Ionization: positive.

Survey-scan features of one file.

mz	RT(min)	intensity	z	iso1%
999.558	52.05	4.0e4	1	94
1123.679	52.08	1.1e6	1	68
391.284	52.08	1.2e5	1	34
381.035	52.08	5.3e4	-	-
308.000	52.08	4.4e4	-	-
377.041	52.10	1.5e5	-	-
1126.689	52.16	7.8e4	-	-
235.180	52.21	7.0e5	-	-
956.631	52.21	9.1e4	1	51
381.035	52.21	4.8e4	-	-
376.043	52.24	8.5e4	-	-
561.842	52.24	4.3e4	1	27
308.000	52.24	4.1e4	-	-
376.038	52.32	9.3e5	-	-
236.184	52.32	1.4e5	-	-
235.180	52.44	6.4e5	-	-
378.035	52.49	7.7e5	1	13
843.676	52.49	5.0e4	-	-
1139.654	52.61	1.4e5	1	71
842.673	52.61	9.3e4	-	-
235.180	52.63	6.5e5	1	18
702.214	52.66	4.5e4	-	-
378.035	52.74	7.4e5	-	-
1141.659	52.74	4.0e4	-	-
236.184	52.77	1.4e5	-	-
615.498	52.77	4.2e4	-	-
607.292	52.80	2.7e5	1	42
799.534	52.80	6.4e4	-	-
794.578	52.85	1.4e5	1	51
379.038	52.90	9.8e4	-	-
378.035	53.01	7.1e5	1	15
376.038	53.12	8.0e5	-	-
727.363	53.23	2.9e5	-	-
379.038	53.28	9.1e4	-	-
726.327	53.38	9.0e4	1	38
728.366	53.38	5.9e4	1	27
1125.686	53.41	2.8e5	-	-
377.041	53.41	1.3e5	-	-
1123.607	53.41	1.3e5	1	63
379.038	53.41	9.9e4	-	-
726.360	53.44	7.6e5	-	-
235.165	53.44	5.7e4	-	-
308.000	53.44	4.6e4	-	-
235.180	53.57	6.1e5	-	-
1105.668	53.57	4.6e4	-	-
376.038	53.59	8.0e5	-	-
235.166	53.59	5.7e4	-	-
495.114	53.59	5.0e4	-	-
236.184	53.67	1.2e5	-	-
235.165	53.67	6.3e4	1	17
493.117	53.78	4.0e4	-	-
235.165	53.80	6.2e4	-	-
235.180	53.83	6.0e5	1	23
378.035	53.85	6.9e5	-	-
380.032	53.85	2.1e5	1	20
378.035	53.95	6.7e5	-	-
235.165	53.98	6.2e4	-	-
379.038	54.16	1.0e5	-	-
378.035	54.27	7.0e5	-	-
380.032	54.27	1.9e5	-	-
236.184	54.27	1.3e5	-	-
766.547	54.47	8.8e4	1	48
378.035	54.61	6.2e5	-	-
380.032	54.64	1.9e5	-	-
378.035	54.78	6.4e5	1	15
378.035	54.86	6.9e5	-	-
236.184	54.92	1.8e5	-	-
304.641	55.04	8.3e4	-	-
188.016	55.04	4.3e4	-	-
609.280	55.06	2.8e6	1	28
376.038	55.06	1.8e6	1	16
810.416	55.06	1.1e6	2	87
235.180	55.06	8.7e5	1	21
540.612	55.06	7.2e5	3	75
380.032	55.06	4.7e5	1	18
1101.698	55.06	4.7e5	1	60
810.399	55.06	1.8e5	2	86
810.374	55.06	1.5e5	2	84
551.352	55.06	1.2e5	-	-
1361.263	55.06	8.5e4	2	84
625.276	55.06	7.5e4	-	-
818.414	55.06	7.0e4	2	79
188.019	55.06	6.9e4	-	-
311.994	55.06	5.6e4	-	-
378.018	55.06	5.0e4	-	-
641.271	55.06	4.6e4	-	-
545.944	55.06	4.6e4	-	-
304.634	55.06	4.4e4	-	-
609.269	55.09	1.5e5	-	-
188.020	55.09	4.8e4	-	-
236.184	55.14	1.4e5	-	-
810.939	55.14	7.0e4	-	-
311.995	55.21	1.3e5	1	19
309.004	55.21	7.3e4	-	-
311.001	55.24	7.3e4	-	-
308.005	55.24	5.4e4	-	-
308.000	55.34	5.4e5	1	14
304.642	55.42	4.9e4	-	-
267.951	55.42	4.0e4	-	-
376.038	55.44	1.1e5	-	-
